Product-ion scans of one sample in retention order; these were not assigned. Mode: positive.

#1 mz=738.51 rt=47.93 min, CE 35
peak_mz=597.47 ab=100.

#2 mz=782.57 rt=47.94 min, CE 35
peak_mz=763.87 ab=8, peak_mz=750.42 ab=20, peak_mz=749.38 ab=15, peak_mz=723.49 ab=36, peak_mz=722.47 ab=100, peak_mz=721.33 ab=12, peak_mz=641.49 ab=12, peak_mz=640.82 ab=13, peak_mz=638.52 ab=10, peak_mz=599.63 ab=12, peak_mz=598.41 ab=11, peak_mz=520.45 ab=26, peak_mz=504.55 ab=9, peak_mz=502.50 ab=36.

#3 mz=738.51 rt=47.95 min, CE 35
peak_mz=597.47 ab=100.

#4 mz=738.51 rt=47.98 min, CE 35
peak_mz=597.53 ab=100.

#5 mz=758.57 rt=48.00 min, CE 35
peak_mz=741.12 ab=94, peak_mz=739.33 ab=59, peak_mz=738.23 ab=50, peak_mz=711.26 ab=79, peak_mz=660.71 ab=29, peak_mz=636.68 ab=33, peak_mz=616.44 ab=33, peak_mz=615.48 ab=45, peak_mz=599.79 ab=100, peak_mz=502.85 ab=73, peak_mz=501.98 ab=67, peak_mz=496.35 ab=96, peak_mz=479.48 ab=34, peak_mz=478.50 ab=42.

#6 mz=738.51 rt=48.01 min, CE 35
peak_mz=597.51 ab=100.

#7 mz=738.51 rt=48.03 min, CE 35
peak_mz=597.46 ab=100.

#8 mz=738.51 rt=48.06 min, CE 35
peak_mz=597.51 ab=100.

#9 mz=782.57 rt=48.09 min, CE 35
peak_mz=750.51 ab=28, peak_mz=749.51 ab=12, peak_mz=746.05 ab=10, peak_mz=723.50 ab=43, peak_mz=722.48 ab=100, peak_mz=684.56 ab=6, peak_mz=641.23 ab=27, peak_mz=639.79 ab=9, peak_mz=638.89 ab=19, peak_mz=607.49 ab=7, peak_mz=599.54 ab=14, peak_mz=578.07 ab=9, peak_mz=520.58 ab=29, peak_mz=502.34 ab=56.

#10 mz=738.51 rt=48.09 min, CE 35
peak_mz=597.49 ab=100.

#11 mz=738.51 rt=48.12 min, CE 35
peak_mz=597.49 ab=100.

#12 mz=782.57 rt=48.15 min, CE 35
peak_mz=750.73 ab=12, peak_mz=749.25 ab=10, peak_mz=740.39 ab=8, peak_mz=723.54 ab=65, peak_mz=722.48 ab=100, peak_mz=721.55 ab=24, peak_mz=639.61 ab=16, peak_mz=638.63 ab=15, peak_mz=608.64 ab=9, peak_mz=598.47 ab=26, peak_mz=576.29 ab=10, peak_mz=520.30 ab=31, peak_mz=503.54 ab=10, peak_mz=502.37 ab=58.

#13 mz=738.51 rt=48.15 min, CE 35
peak_mz=597.45 ab=100.

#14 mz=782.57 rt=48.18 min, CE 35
peak_mz=764.00 ab=15, peak_mz=749.57 ab=10, peak_mz=723.51 ab=48, peak_mz=722.33 ab=100, peak_mz=641.59 ab=17, peak_mz=640.36 ab=18, peak_mz=639.25 ab=8, peak_mz=638.51 ab=7, peak_mz=607.54 ab=7, peak_mz=599.55 ab=8, peak_mz=598.66 ab=17, peak_mz=597.59 ab=7, peak_mz=520.35 ab=12, peak_mz=502.43 ab=54.

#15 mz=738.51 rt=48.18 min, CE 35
peak_mz=597.47 ab=100.

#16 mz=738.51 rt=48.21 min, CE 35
peak_mz=597.47 ab=100.

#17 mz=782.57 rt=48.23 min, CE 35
peak_mz=764.57 ab=6, peak_mz=723.45 ab=38, peak_mz=722.41 ab=100, peak_mz=721.33 ab=10, peak_mz=650.21 ab=9, peak_mz=641.43 ab=16, peak_mz=639.81 ab=8, peak_mz=621.64 ab=5, peak_mz=599.39 ab=7, peak_mz=598.54 ab=13, peak_mz=520.37 ab=16, peak_mz=516.39 ab=6, peak_mz=504.39 ab=12, peak_mz=502.43 ab=39.

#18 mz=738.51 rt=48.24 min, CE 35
peak_mz=597.52 ab=100.

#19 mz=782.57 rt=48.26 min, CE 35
peak_mz=764.96 ab=11, peak_mz=723.37 ab=81, peak_mz=722.46 ab=100, peak_mz=721.77 ab=10, peak_mz=641.63 ab=15, peak_mz=639.64 ab=21, peak_mz=638.63 ab=9, peak_mz=599.37 ab=8, peak_mz=598.48 ab=14, peak_mz=520.52 ab=24, peak_mz=511.33 ab=9, peak_mz=502.46 ab=30, peak_mz=501.79 ab=8, peak_mz=385.48 ab=12.

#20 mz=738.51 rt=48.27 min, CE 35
peak_mz=597.55 ab=100.

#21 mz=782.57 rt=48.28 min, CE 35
peak_mz=765.08 ab=85, peak_mz=740.78 ab=30, peak_mz=739.95 ab=26, peak_mz=724.54 ab=100, peak_mz=721.04 ab=39, peak_mz=685.75 ab=20, peak_mz=642.48 ab=56, peak_mz=640.44 ab=51, peak_mz=521.20 ab=25, peak_mz=520.47 ab=75, peak_mz=513.35 ab=25, peak_mz=503.53 ab=41, peak_mz=502.43 ab=60, peak_mz=386.50 ab=20.

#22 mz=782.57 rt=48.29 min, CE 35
peak_mz=749.71 ab=8, peak_mz=723.48 ab=45, peak_mz=722.41 ab=100, peak_mz=721.06 ab=5, peak_mz=684.69 ab=8, peak_mz=641.63 ab=4, peak_mz=640.86 ab=12, peak_mz=639.82 ab=16, peak_mz=638.47 ab=6, peak_mz=599.39 ab=8, peak_mz=598.31 ab=6, peak_mz=520.46 ab=21, peak_mz=504.33 ab=5, peak_mz=502.26 ab=28.

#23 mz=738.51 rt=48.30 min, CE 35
peak_mz=597.49 ab=100.

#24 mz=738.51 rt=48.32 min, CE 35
peak_mz=597.48 ab=100.

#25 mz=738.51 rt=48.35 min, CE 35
peak_mz=597.46 ab=100.

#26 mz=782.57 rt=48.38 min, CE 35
peak_mz=723.47 ab=92, peak_mz=722.58 ab=100, peak_mz=721.66 ab=36, peak_mz=641.67 ab=35, peak_mz=640.74 ab=16, peak_mz=639.58 ab=14, peak_mz=638.74 ab=19, peak_mz=599.60 ab=15, peak_mz=598.60 ab=17, peak_mz=520.34 ab=27, peak_mz=512.28 ab=10, peak_mz=502.34 ab=55, peak_mz=439.05 ab=8, peak_mz=386.62 ab=9.

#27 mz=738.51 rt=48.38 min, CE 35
peak_mz=597.49 ab=100.

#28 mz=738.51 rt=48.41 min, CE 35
peak_mz=597.46 ab=100.

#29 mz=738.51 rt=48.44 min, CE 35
peak_mz=597.46 ab=100.

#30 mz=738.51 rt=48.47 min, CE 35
peak_mz=597.50 ab=100.

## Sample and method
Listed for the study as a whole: Medicago truncatula, blank sample
Acquired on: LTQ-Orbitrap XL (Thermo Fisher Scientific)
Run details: cultivar: Jemalong A17; treatment: 15N-labeled; organism: Medicago truncatula
Data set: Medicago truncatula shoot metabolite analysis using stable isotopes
